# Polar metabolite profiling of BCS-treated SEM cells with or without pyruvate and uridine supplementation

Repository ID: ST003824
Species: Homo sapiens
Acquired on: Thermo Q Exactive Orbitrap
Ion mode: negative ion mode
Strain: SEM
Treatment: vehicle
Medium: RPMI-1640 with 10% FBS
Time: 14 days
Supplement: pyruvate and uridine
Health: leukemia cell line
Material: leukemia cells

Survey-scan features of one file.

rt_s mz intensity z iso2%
539 220.179 4.4e5 - -
539 390.036 3.4e5 - -
539 608.161 3.1e5 1 -
539 226.018 2.8e5 - -
539 354.996 2.6e5 - -
539 557.143 2.3e5 - -
539 343.042 2.3e5 - -
540 263.002 8.8e4 - -
540 157.014 7.7e5 - -
542 359.090 1.0e5 - -
542 175.051 1.4e6 - -
542 322.021 1.0e6 1 -
542 174.733 9.3e5 - -
542 456.087 7.1e5 - -
542 354.064 7.1e5 - -
542 364.991 6.2e5 - -
542 249.022 3.7e5 - -
542 257.981 3.4e5 - -
543 499.050 1.6e5 - -
543 489.068 1.4e5 1 -
543 487.201 1.2e5 - -
543 408.006 1.1e5 - -
543 358.996 9.9e4 - -
543 501.216 9.0e4 - -
543 438.022 7.1e4 - -
543 362.053 7.0e4 - -
543 182.009 9.9e5 - -
545 351.022 2.2e5 - -
545 393.013 1.4e6 - -
545 271.004 7.2e5 - -
545 407.011 7.0e5 - -
545 533.059 4.6e5 - -
545 347.025 4.3e5 - -
545 543.060 3.8e5 - -
546 361.047 1.1e6 - -
546 117.008 7.1e5 - -
546 302.036 4.6e5 - -
548 349.043 3.8e5 - -
548 498.041 3.3e5 - -
549 522.087 5.7e5 - -
550 351.102 2.7e5 1 -
550 386.113 7.2e4 - -
551 175.315 1.2e6 - -
551 394.017 3.8e5 - -
552 351.093 2.4e5 - -
552 346.059 1.5e5 - -
552 157.014 1.0e6 - -
552 364.990 8.8e5 - -
552 117.008 8.0e5 - -
552 257.981 5.6e5 - -
552 323.063 4.3e5 - -
552 357.026 4.0e5 - -
553 351.115 9.7e4 - -
554 83.014 1.3e6 - -
554 271.004 4.5e5 - -
555 377.005 8.4e4 - -
555 115.076 6.7e5 - -
555 332.075 6.2e5 - -
555 570.998 4.6e5 - -
556 351.128 7.0e4 - -
557 88.012 8.3e5 - -
557 376.005 6.0e5 - -
557 234.992 5.6e5 - -
557 350.050 4.1e5 - -
557 387.067 3.1e5 - -
558 175.058 1.4e6 - -
559 540.053 1.5e5 1 -
560 170.009 1.1e6 - -
560 334.076 7.1e5 - -
560 549.057 6.5e5 - -
560 257.981 5.7e5 - -
560 154.999 5.7e5 - -
560 571.053 4.8e5 - -
560 333.067 3.9e5 - -
560 662.103 3.2e5 1 -
561 175.050 1.4e6 - -
561 529.084 3.3e5 - -
561 541.022 3.1e5 - -
562 389.013 8.7e5 - -
562 535.074 4.4e5 1 -
564 359.007 8.2e4 - -
564 452.981 7.0e4 - -
564 131.046 1.0e6 - -
564 437.020 5.1e5 - -
564 272.089 4.5e5 - -
564 339.959 4.4e5 - -
564 565.037 2.7e5 - -
564 409.044 1.9e5 - -
565 542.063 6.1e4 - -
565 175.040 1.3e6 - -
565 175.090 1.1e6 - -
565 284.268 3.2e5 - -
565 563.986 3.0e5 - -
565 387.067 2.2e5 - -
565 663.152 2.2e5 - -
565 399.079 1.8e5 - -
567 557.059 9.2e4 - -
567 88.004 6.7e5 - -
567 550.060 2.9e5 - -
567 390.016 2.6e5 - -
567 345.059 2.6e5 - -
567 381.026 1.7e5 - -
567 534.078 1.5e5 - -
567 322.981 1.5e5 - -
567 419.010 1.3e5 - -
568 306.985 9.3e5 1 7
568 364.991 7.5e5 1 -
568 436.024 8.2e4 - -
568 539.025 8.2e4 - -
568 259.985 7.0e4 - -
568 277.056 5.5e5 - -
568 551.068 2.9e5 1 -
568 281.248 1.5e5 - -
568 346.042 1.3e5 - -
570 461.074 8.3e4 - -
570 392.052 7.2e5 - -
570 188.056 5.8e5 - -
570 386.066 5.8e5 - -
570 254.991 5.2e5 1 -
570 201.021 4.6e5 - -
570 390.036 4.3e5 - -
570 323.062 3.2e5 - -
570 361.022 2.4e5 1 -
570 321.046 2.4e5 - -
570 262.018 2.0e5 - -
570 231.062 1.6e5 - -
570 126.020 1.5e5 - -
570 362.993 1.3e5 - -
570 231.972 1.1e5 - -
570 315.012 1.1e5 - -
570 418.980 1.1e5 - -
570 558.061 1.0e5 - -
570 245.039 9.2e4 - -
570 335.079 8.9e4 - -
570 476.071 8.5e4 - -
570 567.031 8.3e4 - -
571 353.009 2.5e5 - -
571 275.092 8.4e4 - -
571 75.009 9.2e5 - -
571 121.029 7.2e5 - -
571 155.000 4.4e5 - -
571 297.047 4.2e5 - -
571 129.056 2.4e5 - -
571 327.033 2.2e5 - -
571 389.034 2.0e5 - -
571 130.014 1.4e5 - -
571 233.030 1.0e5 - -
571 327.048 9.2e4 - -
571 587.049 6.6e4 - -
571 292.067 6.3e4 - -
573 407.064 9.2e4 - -
573 80.965 6.9e5 - -
573 165.019 4.8e5 - -
573 305.051 4.1e5 - -
573 369.057 3.6e5 1 -
573 139.023 2.3e5 - -
573 227.202 2.1e5 - -
573 205.160 1.5e5 - -
573 163.061 1.5e5 - -
573 595.011 1.4e5 1 -
573 108.003 1.3e5 - -
573 407.044 1.3e5 - -
573 627.985 1.1e5 - -
573 247.046 8.6e4 - -
573 405.029 8.2e4 - -
573 291.008 7.8e4 - -
573 111.020 7.5e4 - -
573 360.026 7.5e4 - -
573 228.997 7.3e4 - -
573 545.080 7.1e4 - -
573 423.040 6.5e4 - -
573 432.976 6.4e4 - -
574 589.026 1.7e5 1 -
574 218.030 5.2e5 - -
574 408.060 4.2e5 - -
574 278.998 2.4e5 1 -
574 682.132 2.0e5 - -
574 178.992 1.6e5 - -
574 127.076 1.2e5 - -
574 137.024 1.2e5 - -
574 395.053 9.8e4 - -
574 155.071 9.7e4 - -
574 453.015 9.3e4 - -
574 471.025 9.0e4 1 -
574 333.077 7.9e4 - -
574 249.061 7.6e4 - -
574 412.045 6.9e4 - -
575 457.055 8.0e4 - -
576 213.981 6.8e5 - -
576 197.912 8.2e4 - -
576 190.949 6.1e4 - -
577 396.961 7.2e5 1 -
577 257.981 4.3e5 1 -
577 349.041 2.6e5 - -
577 570.999 2.5e5 1 -
577 533.058 9.4e4 - -
577 366.988 6.2e4 - -
577 104.035 6.1e5 - -
577 119.035 5.6e5 - -
577 74.025 5.6e5 - -
577 127.999 2.8e5 - -
577 392.036 2.2e5 - -
577 167.005 2.2e5 - -
577 108.042 2.0e5 - -
577 197.995 1.9e5 - -
577 377.042 1.4e5 - -
577 347.043 1.2e5 - -
577 148.994 9.2e4 - -
577 265.020 8.7e4 - -
577 349.059 8.0e4 - -
577 406.032 6.5e4 - -
578 344.060 4.1e5 - -
578 246.023 7.5e4 - -
579 123.999 6.0e5 - -
579 339.057 1.3e5 - -
579 366.042 8.7e4 - -
579 372.038 8.6e4 - -
579 123.015 7.8e4 - -
579 337.041 7.5e4 - -
579 356.977 7.3e4 - -
579 135.971 6.9e4 - -
580 337.063 1.0e5 - -
580 319.048 9.8e4 - -
580 331.055 6.9e4 - -
580 102.056 1.1e6 - -
580 315.081 7.3e5 - -
580 168.028 7.2e5 - -
580 366.068 2.3e5 - -
580 409.008 2.0e5 - -
580 98.967 1.9e5 - -
580 134.049 1.7e5 - -
580 353.054 1.7e5 - -
580 390.998 1.5e5 - -
580 320.063 1.4e5 - -
580 232.082 1.3e5 - -
580 276.072 1.3e5 - -
580 315.069 1.2e5 - -
580 169.087 1.1e5 - -
580 331.046 1.0e5 - -
580 294.083 9.2e4 - -
580 409.098 8.3e4 - -
580 177.040 8.1e4 - -
580 198.060 7.3e4 - -
580 232.946 6.9e4 - -
580 349.019 6.5e4 - -
580 412.064 6.2e4 - -
580 389.053 6.1e4 - -
581 407.027 1.4e5 - -
582 96.970 1.0e6 - -
582 390.080 1.9e5 - -
582 175.037 1.4e5 - -
582 380.047 1.4e5 - -
582 185.082 1.3e5 - -
582 259.985 1.1e5 - -
582 116.035 1.1e5 - -
582 159.066 1.1e5 - -
582 206.030 9.3e4 - -
582 170.995 8.2e4 - -
582 174.013 8.0e4 - -
582 322.078 7.3e4 - -
582 100.040 6.9e4 - -
582 179.056 6.5e4 - -
582 345.064 6.4e4 - -
582 172.061 6.2e4 - -
583 425.003 1.2e5 - -
583 316.084 1.1e5 - -
583 186.953 1.1e5 - -
583 72.993 9.8e4 - -
583 129.030 8.7e4 - -
583 214.985 7.6e4 - -
583 321.095 6.5e4 - -
583 156.001 6.4e4 - -
583 388.032 6.4e4 - -
583 289.029 6.1e4 - -
585 175.017 6.0e5 - -
585 175.018 4.5e5 - -
585 197.977 1.8e5 - -
586 329.112 2.5e5 1 -
586 114.019 2.0e5 - -
586 534.122 1.8e5 1 -
586 261.072 1.5e5 - -
586 146.025 8.6e4 - -
586 358.091 8.4e4 - -
586 351.093 7.3e4 - -
588 435.078 7.8e5 1 6
588 78.959 5.6e5 - -
588 130.051 5.2e5 - -
588 154.027 3.7e5 - -
588 166.054 1.9e5 - -
588 145.051 1.9e5 - -
588 350.073 1.5e5 - -
588 198.986 1.5e5 - -
588 185.969 1.2e5 - -
588 135.045 8.3e4 - -
588 159.030 8.2e4 - -
588 102.020 7.9e4 - -
588 211.034 6.9e4 - -
588 116.080 6.7e4 - -
589 122.985 4.0e5 - -
589 242.080 2.6e5 - -
589 218.035 2.4e5 - -
589 535.026 2.0e5 - -
589 197.913 8.6e4 - -
589 156.030 8.5e4 - -
589 131.082 8.5e4 - -
589 187.061 7.5e4 - -
589 226.048 7.1e4 - -
591 168.043 1.0e6 - -
591 78.959 6.7e5 - -
591 280.035 3.1e5 - -
591 134.047 2.7e5 - -
591 228.064 1.6e5 - -
591 88.040 1.6e5 - -
591 124.023 1.6e5 - -
591 95.962 1.4e5 - -
591 220.032 1.0e5 - -
591 167.035 8.3e4 - -
591 548.190 7.8e4 - -
592 152.012 2.7e5 - -
592 184.038 9.4e4 - -
592 427.125 8.0e4 - -
592 733.186 7.1e4 - -
592 160.061 6.0e4 - -
593 374.086 2.4e5 1 -
593 303.044 6.2e4 - -
594 115.076 7.5e5 - -
594 121.029 7.4e5 - -
594 106.996 3.5e5 - -
594 550.117 1.8e5 - -
594 351.057 1.7e5 - -
594 229.958 1.0e5 - -
594 392.095 9.4e4 - -
594 568.130 9.1e4 - -
594 869.192 8.9e4 - -
594 84.009 7.8e4 - -
594 141.092 7.5e4 - -
594 749.184 7.5e4 - -
594 100.986 7.0e4 - -
594 319.078 6.7e4 - -
595 300.049 1.5e5 - -
595 150.002 1.1e5 - -
595 124.040 6.0e4 - -
596 686.125 6.4e5 1 -
596 570.998 6.5e4 - -
597 193.035 1.2e5 - -
597 689.128 1.2e5 1 -
597 154.003 1.1e5 - -
597 267.072 9.4e4 - -
597 199.097 8.9e4 - -
597 86.025 8.8e4 - -
597 154.003 8.5e4 - -
597 312.085 6.6e4 - -
598 226.083 7.8e4 - -
598 117.019 9.4e5 - -
598 71.014 4.3e5 - -
598 251.023 3.2e5 - -
598 197.977 2.2e5 - -
598 394.051 1.6e5 - -
598 365.084 1.4e5 - -
598 197.057 1.2e5 - -
598 153.990 1.2e5 - -
598 412.065 9.8e4 - -
598 286.050 9.0e4 - -
598 236.036 8.7e4 - -
598 688.124 8.4e4 - -
598 366.970 8.0e4 - -
598 177.092 7.6e4 - -
598 252.525 7.1e4 - -
598 135.986 6.8e4 - -
599 307.064 1.3e6 1 7
599 341.975 6.1e4 - -
600 83.014 6.1e5 - -
600 473.081 2.1e5 1 -
600 191.010 1.4e5 - -
600 147.024 1.1e5 - -
600 118.041 9.2e4 - -
600 675.073 7.7e4 - -
600 364.070 7.6e4 - -
600 528.040 7.6e4 - -
600 291.160 6.7e4 - -
600 319.039 6.6e4 - -
600 260.071 6.4e4 - -
600 103.040 6.3e4 - -
600 127.040 6.1e4 - -
600 96.009 6.0e4 - -
601 171.006 8.3e5 - -
601 525.036 2.5e5 1 -
601 363.034 2.5e5 1 -
601 152.035 9.7e4 - -
601 213.186 9.6e4 - -
601 142.051 7.8e4 - -
601 441.070 7.5e4 - -
601 509.057 7.4e4 - -
601 426.041 6.5e4 - -
602 489.075 6.1e4 - -
603 431.076 1.2e6 1 -
603 475.066 1.0e6 - -
603 127.999 2.6e5 - -
603 149.009 1.3e5 - -
603 382.080 1.3e5 - -
